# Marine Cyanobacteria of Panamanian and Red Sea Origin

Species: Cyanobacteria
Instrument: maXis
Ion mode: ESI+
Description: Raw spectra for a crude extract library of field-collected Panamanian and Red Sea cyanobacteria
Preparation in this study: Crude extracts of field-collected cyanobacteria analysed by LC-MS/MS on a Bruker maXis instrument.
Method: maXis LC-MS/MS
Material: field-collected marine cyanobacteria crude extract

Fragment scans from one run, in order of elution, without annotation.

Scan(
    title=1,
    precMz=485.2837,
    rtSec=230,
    m_z=[227.1396, 235.7991, 245.0439, 337.2502, 341.0580, 412.2832, 413.2749, 430.2911, 448.3069, 466.3179, 467.3189, 476.2864, 483.2825, 485.2819],
    rel=[30, 31, 29, 36, 33, 64, 58, 32, 30, 100, 36, 45, 35, 56]
)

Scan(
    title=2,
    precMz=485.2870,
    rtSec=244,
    m_z=[119.0810, 209.1355, 213.1624, 227.1432, 319.2395, 337.2496, 338.2598, 412.2844, 413.2745, 430.2963, 448.3029, 466.3177, 470.2899, 485.2879],
    rel=[28, 29, 43, 32, 45, 59, 37, 81, 100, 70, 46, 76, 64, 37]
)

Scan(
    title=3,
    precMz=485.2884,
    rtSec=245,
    m_z=[172.1202, 209.1285, 213.1642, 319.2390, 337.2510, 338.2551, 412.2823, 413.2784, 430.2939, 431.2975, 448.3045, 466.3201, 470.2894, 485.2870],
    rel=[31, 45, 28, 29, 50, 46, 88, 36, 60, 44, 38, 67, 100, 72]
)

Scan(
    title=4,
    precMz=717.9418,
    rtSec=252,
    m_z=[337.2533, 412.2828, 413.2904, 430.2947, 431.3010, 449.3042, 466.3181, 467.3197, 485.2799, 488.2957, 504.2623, 505.2651, 522.2755, 717.9422],
    rel=[13, 100, 18, 26, 10, 12, 49, 14, 11, 24, 93, 31, 22, 17]
)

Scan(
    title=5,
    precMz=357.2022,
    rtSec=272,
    m_z=[223.1289, 275.1724, 285.0663, 317.1782, 355.1778, 357.2019],
    rel=[8, 8, 7, 6, 13, 100]
)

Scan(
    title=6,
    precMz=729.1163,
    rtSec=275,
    m_z=[227.0488, 249.0313, 292.0723, 293.0731, 298.0847, 320.0680, 346.0817, 407.0804, 478.1176, 479.1193, 480.1143, 693.1422, 695.1390, 729.1170],
    rel=[12, 15, 71, 11, 12, 55, 40, 16, 100, 33, 34, 18, 12, 77]
)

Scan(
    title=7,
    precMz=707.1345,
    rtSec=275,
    m_z=[156.0094, 184.0047, 201.0329, 216.0308, 270.0931, 274.0720, 474.0989, 476.0976, 492.1125, 494.1100, 689.1249, 691.1188, 692.1224, 707.1316],
    rel=[26, 28, 22, 30, 24, 39, 30, 26, 35, 26, 24, 20, 19, 100]
)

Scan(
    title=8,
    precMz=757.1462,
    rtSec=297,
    m_z=[249.0683, 277.0611, 303.0770, 435.1117, 436.1155, 437.1129, 467.1012, 469.0945, 564.1010, 566.1037, 567.0916, 721.1728, 723.1667, 757.1492],
    rel=[41, 23, 16, 100, 22, 40, 29, 19, 56, 26, 16, 43, 18, 77]
)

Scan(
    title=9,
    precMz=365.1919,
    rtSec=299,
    m_z=[153.0963, 265.1002, 319.6785, 322.1653, 334.0824, 336.1595, 341.1399, 363.1213, 363.1673, 363.2380, 365.1919],
    rel=[6, 6, 7, 6, 8, 5, 5, 8, 5, 4, 100]
)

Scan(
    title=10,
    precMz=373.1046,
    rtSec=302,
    m_z=[239.0726, 267.0684, 268.2611, 285.0941, 307.1450, 308.0780, 309.0862, 313.0883, 327.1087, 329.0807, 344.0581, 353.0888, 355.0938, 373.1078],
    rel=[9, 13, 20, 15, 11, 11, 13, 10, 11, 11, 11, 9, 49, 100]
)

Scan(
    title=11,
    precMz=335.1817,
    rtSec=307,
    m_z=[196.1204, 201.0430, 235.1411, 287.7868, 308.1007, 314.6704, 333.1738, 333.2030, 335.1843],
    rel=[4, 5, 4, 3, 4, 7, 3, 15, 100]
)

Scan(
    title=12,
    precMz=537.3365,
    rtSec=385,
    m_z=[186.0847, 270.0838, 271.1535, 377.6580, 393.3391, 469.1979, 494.3426, 535.1900, 535.3228, 537.3406],
    rel=[10, 4, 4, 6, 6, 5, 6, 5, 4, 100]
)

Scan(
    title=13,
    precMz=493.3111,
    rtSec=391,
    m_z=[171.0603, 199.0489, 230.0962, 259.1195, 313.2188, 436.5061, 490.3344, 493.3135],
    rel=[5, 7, 5, 7, 7, 7, 7, 100]
)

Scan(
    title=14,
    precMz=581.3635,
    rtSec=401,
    m_z=[552.1232, 581.3649],
    rel=[8, 100]
)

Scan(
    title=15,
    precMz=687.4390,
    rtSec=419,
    m_z=[317.2130, 349.1990, 350.2033, 351.2078, 359.2170, 361.2362, 362.2315, 363.2495, 364.2507, 430.7783, 485.5282, 539.1841, 578.8893, 685.3665],
    rel=[6, 100, 21, 7, 5, 42, 14, 10, 5, 8, 8, 9, 9, 8]
)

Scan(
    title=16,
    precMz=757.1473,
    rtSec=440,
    m_z=[247.0503, 249.0301, 407.0783, 445.0998, 631.1411, 647.1429, 649.1384, 675.1337, 693.1804, 694.1848, 695.1791, 721.1764, 723.1744, 757.1519],
    rel=[42, 17, 24, 19, 26, 18, 19, 18, 38, 19, 15, 32, 32, 100]
)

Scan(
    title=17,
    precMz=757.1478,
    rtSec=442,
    m_z=[247.0512, 249.0298, 407.0813, 409.0774, 445.0995, 631.1426, 647.1391, 675.1287, 693.1791, 694.1851, 695.1735, 721.1745, 723.1761, 757.1486],
    rel=[36, 20, 21, 17, 20, 20, 22, 32, 41, 16, 35, 52, 17, 100]
)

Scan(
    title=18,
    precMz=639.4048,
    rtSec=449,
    m_z=[227.2175, 335.1201, 363.2532, 375.2058, 383.0765, 477.1546, 553.2968, 635.4662, 636.4600, 639.4084],
    rel=[7, 5, 5, 8, 7, 7, 9, 5, 6, 100]
)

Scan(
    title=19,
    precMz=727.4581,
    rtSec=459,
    m_z=[361.2349, 363.2544, 364.2507, 383.0406, 403.1340, 471.0531, 723.5065, 724.5012, 727.4584],
    rel=[3, 3, 3, 6, 4, 4, 5, 5, 100]
)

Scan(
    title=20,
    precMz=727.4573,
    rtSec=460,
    m_z=[243.0460, 243.1545, 288.1589, 300.0756, 303.1845, 350.7040, 361.2273, 375.0266, 375.2484, 482.2947, 693.3831, 695.3019, 725.4110, 727.4603],
    rel=[3, 4, 3, 3, 2, 3, 2, 5, 2, 3, 3, 3, 4, 100]
)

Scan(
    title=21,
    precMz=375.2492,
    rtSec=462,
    m_z=[119.0874, 145.1025, 153.0693, 157.0954, 205.1328, 208.0019, 316.1928, 335.0333, 337.1793, 341.8001, 372.7154, 375.2495],
    rel=[14, 8, 8, 7, 8, 6, 6, 10, 9, 8, 8, 100]
)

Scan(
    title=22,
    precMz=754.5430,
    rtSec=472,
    m_z=[123.1122, 135.1169, 176.0906, 194.1049, 236.1116, 266.1270, 278.1199, 296.1266, 700.5172, 718.5089, 736.5395, 737.5458, 738.5378, 754.5466],
    rel=[2, 3, 3, 4, 2, 4, 2, 2, 3, 3, 10, 4, 2, 100]
)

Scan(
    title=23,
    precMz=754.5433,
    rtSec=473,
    m_z=[95.0873, 111.0437, 140.0711, 176.0894, 191.1824, 194.1006, 236.1129, 326.1439, 363.2555, 367.3368, 718.5217, 736.5355, 737.5355, 754.5476],
    rel=[2, 2, 3, 6, 4, 3, 3, 2, 2, 2, 6, 14, 6, 100]
)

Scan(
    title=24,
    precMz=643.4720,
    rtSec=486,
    m_z=[307.1484, 343.2305, 375.2570, 395.3494, 481.4336, 482.4370, 497.1859, 597.4346, 624.3502, 641.4594, 643.4751],
    rel=[8, 6, 7, 7, 7, 6, 6, 16, 8, 54, 100]
)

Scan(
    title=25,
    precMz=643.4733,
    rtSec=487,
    m_z=[325.2099, 363.2389, 457.1230, 479.4031, 480.4102, 481.4120, 482.4244, 501.2253, 597.4348, 640.9672, 641.2271, 641.4561, 641.5630, 643.4753],
    rel=[4, 4, 4, 7, 3, 4, 6, 3, 3, 3, 2, 49, 3, 100]
)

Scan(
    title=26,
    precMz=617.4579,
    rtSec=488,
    m_z=[109.1001, 121.1132, 387.4015, 403.3955, 405.4067, 421.4066, 422.4125, 423.4188, 439.4109, 441.4235, 457.4261, 458.4334, 459.4403, 460.4445],
    rel=[17, 10, 30, 11, 26, 44, 11, 18, 25, 26, 26, 21, 100, 13]
)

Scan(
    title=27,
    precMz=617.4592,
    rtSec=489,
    m_z=[95.0845, 109.1001, 125.1325, 379.3500, 387.3969, 395.3836, 403.3925, 405.4061, 421.4041, 439.4144, 440.4196, 441.4279, 457.4249, 459.4375],
    rel=[17, 16, 17, 25, 18, 21, 31, 52, 57, 73, 16, 29, 64, 100]
)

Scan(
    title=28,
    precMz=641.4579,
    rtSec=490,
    m_z=[248.1903, 298.2041, 314.2094, 329.2203, 330.2099, 330.7280, 376.6804, 479.4111, 480.4115, 597.4330, 598.4373, 638.9497, 639.4195, 641.4587],
    rel=[3, 2, 2, 4, 3, 2, 2, 6, 3, 3, 4, 4, 5, 100]
)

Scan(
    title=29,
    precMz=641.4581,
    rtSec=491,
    m_z=[257.1940, 266.2002, 329.2130, 329.7167, 337.2436, 479.4066, 480.4061, 595.4191, 597.4313, 598.4309, 638.4601, 638.9543, 639.4449, 641.4599],
    rel=[2, 1, 3, 2, 1, 6, 3, 1, 1, 1, 2, 3, 5, 100]
)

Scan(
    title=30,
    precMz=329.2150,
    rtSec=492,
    m_z=[127.0378, 135.0739, 224.1937, 228.1747, 240.2049, 248.1863, 257.1884, 267.1617, 290.2084, 295.1931, 309.2467, 323.2266, 327.2281, 329.2159],
    rel=[8, 6, 6, 6, 5, 16, 6, 8, 6, 7, 7, 8, 35, 100]
)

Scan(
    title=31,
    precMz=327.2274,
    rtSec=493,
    m_z=[177.0330, 202.1556, 239.1287, 248.1356, 248.1884, 257.2721, 266.1989, 279.1588, 285.2628, 307.1867, 309.2130, 320.7107, 325.2157, 327.2294],
    rel=[13, 13, 17, 14, 31, 14, 20, 18, 13, 21, 19, 13, 88, 100]
)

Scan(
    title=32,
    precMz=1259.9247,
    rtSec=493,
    m_z=[325.3037, 329.2124, 329.7199, 439.7485, 637.4379, 638.4561, 638.9506, 639.4421, 640.4470, 641.4591, 642.4629, 643.4630, 644.4793, 948.1895],
    rel=[2, 3, 3, 2, 2, 7, 5, 11, 4, 100, 54, 17, 3, 3]
)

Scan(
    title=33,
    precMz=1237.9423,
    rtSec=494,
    m_z=[137.1343, 359.3672, 377.3821, 385.3830, 403.3956, 404.3957, 421.4037, 422.4053, 439.4104, 440.4134, 457.4251, 619.4769, 620.4773, 621.4841],
    rel=[12, 13, 14, 10, 26, 17, 40, 20, 17, 11, 42, 100, 34, 9]
)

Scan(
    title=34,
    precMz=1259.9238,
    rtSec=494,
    m_z=[638.4537, 638.9624, 639.4442, 640.4503, 641.4606, 642.4624, 643.4672, 948.1851],
    rel=[5, 3, 12, 4, 100, 39, 7, 4]
)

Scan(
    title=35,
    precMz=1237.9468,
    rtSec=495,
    m_z=[359.3693, 385.3809, 395.3961, 396.3908, 403.3928, 404.3966, 421.4030, 422.4055, 439.4148, 440.4139, 457.4255, 458.4270, 619.4775, 620.4844],
    rel=[13, 18, 9, 9, 31, 23, 47, 23, 40, 14, 41, 11, 100, 38]
)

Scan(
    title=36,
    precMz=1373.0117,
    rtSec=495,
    m_z=[555.3566, 641.4490, 716.3899, 749.3663, 754.3401, 754.5457, 755.3826, 755.5507, 756.5602, 757.5561, 1373.0253],
    rel=[7, 19, 13, 5, 6, 100, 5, 37, 16, 10, 12]
)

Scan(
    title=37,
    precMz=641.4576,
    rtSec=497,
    m_z=[248.1895, 266.7026, 329.2152, 329.7157, 477.3904, 478.3931, 479.4070, 480.4104, 595.4188, 596.4227, 638.4516, 638.9528, 639.4450, 641.4612],
    rel=[3, 1, 5, 2, 3, 1, 9, 3, 7, 3, 2, 2, 26, 100]
)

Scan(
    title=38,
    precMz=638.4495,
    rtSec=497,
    m_z=[248.1912, 256.1888, 257.1999, 328.2084, 328.7134, 329.1682, 329.2165, 329.7178, 477.3947, 479.4099, 537.3765, 595.4192, 596.4217, 638.4547],
    rel=[26, 16, 16, 40, 27, 12, 100, 51, 13, 30, 12, 50, 21, 85]
)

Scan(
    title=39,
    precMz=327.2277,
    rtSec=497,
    m_z=[172.0751, 182.1283, 210.1618, 219.1656, 237.1744, 248.1902, 257.1951, 267.1641, 285.2768, 295.1869, 323.2228, 325.2685, 325.3162, 327.2283],
    rel=[27, 24, 25, 32, 53, 46, 40, 30, 28, 31, 42, 24, 26, 100]
)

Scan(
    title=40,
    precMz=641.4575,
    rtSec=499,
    m_z=[248.1909, 328.7133, 329.2143, 329.7150, 477.3906, 479.4064, 480.4088, 595.4174, 596.4196, 637.9474, 638.4479, 638.9491, 639.4438, 641.4598],
    rel=[2, 1, 3, 1, 2, 6, 2, 8, 4, 1, 4, 3, 48, 100]
)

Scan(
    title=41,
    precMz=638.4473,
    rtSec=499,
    m_z=[247.1836, 248.1925, 328.2085, 328.7114, 329.2157, 329.7180, 330.2161, 433.3666, 477.3943, 479.4075, 595.4150, 596.4166, 636.4563, 638.4501],
    rel=[13, 12, 73, 19, 100, 35, 7, 7, 22, 19, 67, 24, 8, 63]
)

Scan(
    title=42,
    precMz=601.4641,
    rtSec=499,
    m_z=[109.1030, 347.3255, 375.3611, 381.3695, 393.3719, 394.3748, 395.3803, 411.3825, 412.3818, 421.4016, 422.4062, 439.4101, 555.4318, 556.4272],
    rel=[8, 5, 5, 9, 100, 35, 9, 15, 9, 7, 7, 6, 9, 7]
)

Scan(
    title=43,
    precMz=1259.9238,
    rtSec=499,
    m_z=[627.3502, 637.4409, 637.9460, 638.4403, 638.9536, 639.4424, 639.9503, 640.4443, 641.4589, 642.4610, 643.4655, 644.4800, 947.6689, 948.1802],
    rel=[3, 4, 3, 7, 3, 77, 3, 29, 100, 47, 17, 3, 3, 3]
)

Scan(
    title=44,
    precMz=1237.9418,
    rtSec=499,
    m_z=[297.2809, 385.3852, 393.3724, 403.3911, 421.4058, 422.4056, 439.4131, 455.4040, 457.4258, 458.4253, 601.4727, 619.4771, 620.4795, 621.4839],
    rel=[12, 29, 12, 45, 78, 32, 28, 11, 57, 26, 13, 100, 36, 16]
)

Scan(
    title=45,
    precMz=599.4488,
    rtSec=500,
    m_z=[111.0792, 377.3394, 381.3721, 393.3728, 394.3763, 395.3810, 403.3974, 411.3790, 412.3878, 419.3864, 447.3859, 483.3827, 501.3907, 555.4196],
    rel=[4, 7, 6, 100, 27, 7, 5, 13, 8, 5, 4, 4, 6, 10]
)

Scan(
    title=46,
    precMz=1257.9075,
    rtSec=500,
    m_z=[421.3973, 619.4851, 637.4477, 637.9392, 638.4470, 638.9589, 639.4429, 640.4451, 641.4583, 642.4589, 643.4595, 644.4752, 946.6636, 947.6931],
    rel=[4, 5, 8, 6, 7, 7, 89, 32, 100, 31, 15, 3, 4, 4]
)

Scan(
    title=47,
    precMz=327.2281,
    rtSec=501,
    m_z=[152.0720, 192.9733, 219.1647, 228.1742, 237.1784, 247.1767, 248.1904, 256.1830, 256.2079, 266.1993, 292.2008, 295.1950, 309.2235, 327.2287],
    rel=[8, 8, 12, 17, 23, 12, 18, 11, 8, 10, 11, 9, 8, 100]
)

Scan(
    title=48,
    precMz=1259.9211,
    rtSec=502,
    m_z=[637.4522, 637.9387, 638.4500, 638.9479, 639.4420, 640.4487, 641.4602, 642.4631, 643.4653, 947.1663, 947.6768, 948.1667, 948.7005, 954.6545],
    rel=[3, 4, 5, 5, 50, 23, 100, 36, 10, 3, 4, 3, 2, 2]
)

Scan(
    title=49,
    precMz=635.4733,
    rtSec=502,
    m_z=[204.0855, 247.1821, 248.1921, 256.1865, 328.2063, 329.2156, 375.3612, 393.3702, 437.4001, 438.4011, 455.4096, 456.4124, 477.3889, 595.4160],
    rel=[21, 32, 32, 21, 47, 48, 28, 37, 30, 30, 41, 18, 53, 100]
)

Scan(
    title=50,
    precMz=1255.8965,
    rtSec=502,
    m_z=[457.4217, 473.4211, 619.4730, 637.4423, 637.9398, 638.4458, 638.9554, 639.4441, 640.4475, 641.4597, 642.4634, 643.4642],
    rel=[3, 2, 3, 7, 3, 7, 5, 52, 15, 100, 33, 5]
)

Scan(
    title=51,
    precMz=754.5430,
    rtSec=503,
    m_z=[161.1304, 176.0918, 177.1692, 236.1117, 326.1421, 718.5161, 719.5270, 720.5241, 736.5314, 737.5422, 738.5362, 751.5148, 752.5251, 754.5449],
    rel=[3, 5, 3, 5, 3, 3, 3, 3, 10, 12, 4, 6, 7, 100]
)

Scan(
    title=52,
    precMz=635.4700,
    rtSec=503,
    m_z=[248.1900, 257.1933, 266.1976, 328.2078, 329.2162, 329.7188, 375.3628, 393.3735, 411.3812, 437.3987, 455.4061, 473.4159, 477.3877, 595.4183],
    rel=[100, 64, 25, 34, 64, 34, 32, 23, 20, 53, 69, 29, 29, 80]
)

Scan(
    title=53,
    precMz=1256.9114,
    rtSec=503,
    m_z=[457.4211, 619.4746, 637.4453, 638.4494, 638.9500, 639.4467, 640.4479, 641.4600, 642.4614, 643.4678, 947.6808, 948.1865],
    rel=[3, 4, 3, 7, 7, 27, 12, 100, 35, 8, 2, 3]
)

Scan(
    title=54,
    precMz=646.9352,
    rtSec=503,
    m_z=[327.2346, 337.2139, 345.2395, 421.4029, 457.4240, 493.3099, 496.3513, 509.3350, 553.3494, 555.3595, 558.3567, 643.4642, 644.4642, 646.9275],
    rel=[10, 13, 15, 11, 34, 11, 22, 11, 16, 11, 14, 100, 53, 18]
)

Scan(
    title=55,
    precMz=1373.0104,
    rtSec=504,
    m_z=[537.3779, 748.0097, 750.3666, 754.5446, 755.5492, 756.3526, 756.4036, 756.5468, 757.5521, 758.3558, 1373.0294],
    rel=[4, 5, 6, 100, 64, 7, 5, 22, 9, 7, 12]
)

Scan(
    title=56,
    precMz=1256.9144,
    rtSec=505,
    m_z=[421.4017, 457.4241, 619.4701, 620.4753, 637.4433, 637.9411, 638.4479, 638.9520, 639.4459, 640.4460, 641.4595, 642.4603, 643.4638, 948.1900],
    rel=[3, 3, 3, 2, 4, 3, 10, 6, 32, 11, 100, 36, 8, 3]
)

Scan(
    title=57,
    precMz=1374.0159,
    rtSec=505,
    m_z=[112.0812, 473.4167, 641.4548, 716.3842, 754.5443, 755.3613, 755.5502, 756.5488, 758.4536, 916.4470, 1371.9697, 1372.0374, 1374.0188],
    rel=[7, 7, 9, 5, 100, 4, 68, 14, 7, 8, 4, 5, 9]
)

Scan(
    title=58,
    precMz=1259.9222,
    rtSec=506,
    m_z=[637.4408, 637.9418, 638.4471, 638.9483, 639.4440, 640.4465, 641.4592, 642.4628, 643.4603, 644.4644],
    rel=[4, 5, 10, 6, 46, 26, 100, 45, 8, 3]
)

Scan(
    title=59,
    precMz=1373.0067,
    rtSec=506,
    m_z=[317.6581, 442.2162, 556.3397, 641.4575, 749.3640, 754.5448, 755.4086, 755.5496, 756.5517, 757.5411, 1370.9912],
    rel=[10, 8, 9, 5, 8, 100, 6, 50, 23, 11, 5]
)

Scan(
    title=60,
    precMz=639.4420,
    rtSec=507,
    m_z=[247.1835, 256.1849, 328.2092, 329.2171, 438.4001, 477.3907, 478.3923, 479.4040, 595.4173, 596.4222, 636.4332, 636.9370, 637.4449, 639.4443],
    rel=[5, 2, 4, 2, 2, 8, 2, 4, 31, 10, 2, 2, 4, 100]
)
